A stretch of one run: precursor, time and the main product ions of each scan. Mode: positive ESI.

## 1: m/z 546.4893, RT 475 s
473.3952(9999)
546.4891(7387)
149.0604(7382)
490.3997(6904)
417.3350(6601)
167.0666(2600)
107.0506(2184)
163.1113(1798)
251.2721(956)
205.0909(864)
219.1746(595)
85.1011(556)
161.0981(511)
83.0867(366)
97.0995(198)

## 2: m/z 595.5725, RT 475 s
491.4090(9999)
401.1901(3918)
578.6019(3696)
59.0637(3069)
476.3919(1743)
238.1174(1478)
578.5546(1440)
401.1736(1199)
559.5772(1133)
237.1130(922)
219.1067(886)
195.0968(836)
429.9866(745)
289.0775(611)
578.5882(576)
490.3790(530)
111.1194(505)
237.1056(369)

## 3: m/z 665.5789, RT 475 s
665.5853(9999)
647.6090(1899)
59.0626(1816)
648.5686(1514)
496.2652(1000)
648.5411(875)
553.3307(870)
630.5576(696)
648.6428(673)
491.4218(527)
217.0257(525)
647.6240(504)
609.3910(456)
497.2709(412)
282.2747(399)
629.6064(398)
648.6103(303)
609.4071(293)

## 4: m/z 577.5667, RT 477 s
429.3739(9999)
577.5674(7470)
445.3728(2824)
59.0620(2405)
430.3755(2400)
488.4305(1399)
560.3829(534)
165.0894(466)
413.2798(459)
195.0389(394)
430.3989(234)
307.2938(198)
289.2900(192)
58.8883(173)
487.4105(125)
456.9312(121)
333.2438(103)

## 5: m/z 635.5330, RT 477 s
59.0625(9999)
547.4468(6886)
59.0021(1206)

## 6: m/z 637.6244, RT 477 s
602.5238(9999)
637.6232(9260)
337.2686(4474)
313.2708(4250)
620.6111(3846)
339.2828(3441)
314.2817(3374)
340.2957(3146)
338.2832(3137)
59.0631(3032)
620.5498(2833)
620.5260(1214)
314.3113(864)
472.9666(707)
314.2661(576)
135.1167(189)

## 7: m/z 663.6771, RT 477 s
551.3254(9999)
663.6812(9318)
607.3889(8725)
628.5418(6564)
495.2672(6133)
646.5441(6133)
340.2942(4850)
339.2905(3997)
338.2813(3216)
607.4171(3017)
337.2739(2825)
59.0621(2706)
364.2955(2014)
628.6234(1905)
628.5762(1587)
439.2013(1504)
363.2901(1195)
383.1403(1074)

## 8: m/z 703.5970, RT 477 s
703.5907(9999)
429.3682(2863)
59.0630(2270)
445.3724(1080)
661.5936(658)
686.5493(223)
673.2646(221)
645.5812(217)
530.4790(196)
133.0803(98)

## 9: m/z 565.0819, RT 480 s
371.0539(9999)
195.0358(1705)
329.0064(1473)
547.4762(828)
565.0884(787)
310.9940(513)
519.4808(334)
547.5355(265)
268.9504(259)
116.9677(240)
221.1163(232)
353.0448(207)
491.4111(177)
371.7551(128)
237.0820(123)
478.9610(117)
422.8075(110)
239.1217(103)

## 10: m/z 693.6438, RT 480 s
693.6428(9999)
321.2114(5564)
633.4841(4732)
676.6548(3185)
377.2307(2753)
339.2196(2030)
676.6929(1275)
633.4069(925)
578.5160(884)
59.0674(827)
237.0823(566)
59.0619(377)

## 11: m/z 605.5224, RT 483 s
217.0178(9999)
411.0458(9016)
59.0627(1222)
517.4650(713)
237.1134(392)
213.1765(279)
57.0712(192)

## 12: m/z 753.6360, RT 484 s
753.6338(9999)
693.4949(4890)
633.4818(1649)
59.0629(827)
321.2098(585)
633.4597(561)
691.4904(429)
217.0144(368)
339.2198(270)
693.4189(215)
559.5316(199)
559.4933(193)
403.9304(131)
695.5853(129)
691.4291(129)
377.2415(127)
649.5436(125)
578.5049(118)

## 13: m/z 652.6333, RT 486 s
652.6290(9999)
617.5654(6816)
355.3205(5146)
337.2706(3386)
617.5255(1699)
635.3886(1609)
634.6436(1378)
617.6342(1344)
643.5247(1157)
263.2334(1036)
635.6223(1034)
59.0626(1021)
635.5043(690)
634.6009(689)
345.6723(509)
123.1173(506)
151.1461(504)
264.2728(445)

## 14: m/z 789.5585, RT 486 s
195.0365(9999)
184.0720(2832)
401.1926(2203)
643.5327(1993)
604.5400(1738)
644.5345(1595)
185.0730(1496)
59.0608(1087)
116.9713(850)
430.3980(652)
729.4549(424)
648.5997(400)

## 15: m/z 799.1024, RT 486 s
411.0468(9999)
217.0173(5219)
605.0748(2878)
799.1044(1667)
780.6708(1233)
618.6219(576)
264.2703(423)
587.0654(362)
393.0370(227)
600.6110(220)
282.2784(161)
636.6222(136)
588.6106(115)
410.9472(103)

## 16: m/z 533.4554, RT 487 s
533.4577(9999)
179.1069(1379)
263.1671(892)
449.4102(571)
57.0723(525)
516.3630(350)
390.9712(304)
237.0754(178)
123.0452(171)
472.9685(167)
137.0933(90)
440.9772(81)
263.1999(62)

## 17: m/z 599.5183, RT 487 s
599.5203(9999)
231.0954(4346)
539.4742(3792)
195.0356(2852)
405.2517(2465)
371.2119(2360)
539.4832(1896)
59.0617(1883)
59.0728(627)

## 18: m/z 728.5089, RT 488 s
643.5256(9999)
728.5037(6048)
666.5098(5306)
59.0627(2381)
195.0361(1317)
327.2195(1005)
646.5282(771)
455.3546(755)
663.4011(629)
328.2337(549)
726.1279(545)
645.5238(514)
614.4748(501)
401.2627(405)
711.4904(404)
665.5107(391)
643.5836(385)
613.5313(375)

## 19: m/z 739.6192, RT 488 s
739.6160(9999)
59.0628(922)
370.3539(798)
479.3720(729)
369.3527(541)
679.4490(463)
722.6329(418)
440.3157(373)
217.0166(360)
550.4887(313)
493.3817(296)
578.5115(267)
195.0388(238)
466.3590(192)
737.2273(181)
707.5657(177)
704.5544(177)
564.5034(176)

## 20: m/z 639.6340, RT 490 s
604.5379(9999)
340.2927(3457)
339.2882(3310)
342.3081(1363)
341.3051(1361)
338.2768(1308)
337.2755(1027)
622.5483(699)
603.5355(318)
263.2362(134)
264.2405(104)

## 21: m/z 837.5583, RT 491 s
778.6075(9999)
654.6134(5487)
643.5236(713)
834.9801(241)
837.5571(236)

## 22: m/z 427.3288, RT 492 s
427.3316(9999)
344.9873(5551)
262.9799(3632)
418.3223(3056)
232.9939(3039)
162.9471(2861)
59.0626(1148)
104.9872(510)

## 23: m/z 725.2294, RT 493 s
725.2323(9999)
195.0350(2115)
59.0632(1367)
453.3458(1060)
116.9669(323)

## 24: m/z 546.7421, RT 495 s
529.4595(9999)
276.1688(2534)
261.1462(1894)
473.3940(643)
220.1061(617)
487.4397(555)
235.1652(515)
219.1774(460)
161.0964(413)
233.1911(361)
487.4611(317)
233.1208(316)
205.0838(287)
511.3954(267)
165.0504(266)
475.4188(258)
529.3642(204)
275.1578(196)

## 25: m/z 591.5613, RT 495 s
59.0626(9999)
475.4162(2761)
60.0646(1316)
419.3494(1281)
533.3502(1166)
531.4745(711)
149.0585(514)
167.0710(306)
589.6282(298)
107.0486(237)
531.5005(160)

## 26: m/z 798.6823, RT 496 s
780.6655(9999)
798.6832(7216)
618.6164(4250)
264.2700(2113)
411.0478(1424)
600.6068(1044)
217.0159(688)
657.6224(659)
738.5883(570)
636.6323(367)
738.4307(326)
184.0782(259)
605.0741(253)
282.2816(245)
738.5227(244)
602.6110(226)
588.6038(187)
475.4040(177)

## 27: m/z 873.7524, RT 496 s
815.6988(9999)
184.0730(1411)
688.6206(782)
576.5095(294)
195.0354(289)
856.7198(233)
575.5140(214)
838.7217(173)
813.5716(142)
769.4088(138)
185.0768(135)
838.6873(115)

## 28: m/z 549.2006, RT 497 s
419.3524(9999)
475.4149(9003)
149.0604(6347)
107.0504(3432)
167.0708(3327)
476.4188(3186)
420.3558(2275)
163.1123(1294)
531.4758(1278)
532.4813(640)
219.1756(635)
205.1234(568)
150.0633(332)
121.0648(309)
168.0749(155)
57.0728(149)
147.0810(137)
71.0875(112)

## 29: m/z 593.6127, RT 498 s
310.3102(9999)
327.3380(5164)
309.3274(4614)
59.0626(2467)
576.5911(784)
195.0351(556)
591.7085(426)
575.5803(392)
355.3683(330)
591.7325(227)

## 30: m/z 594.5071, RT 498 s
529.4597(9999)
473.3992(4748)
161.0966(3176)
203.1068(2827)
594.5091(1159)
545.4609(1017)
311.3159(956)
577.5894(835)
310.3102(785)
217.1579(648)
327.3362(647)
310.3268(588)
577.4829(587)
487.4567(500)
546.4666(482)
309.3214(471)
276.1701(457)
328.3471(429)

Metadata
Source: Mus musculus
Sample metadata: method: positive ion mode; material: Plasma; genotype: db/db diabetic; health: diabetic
Project: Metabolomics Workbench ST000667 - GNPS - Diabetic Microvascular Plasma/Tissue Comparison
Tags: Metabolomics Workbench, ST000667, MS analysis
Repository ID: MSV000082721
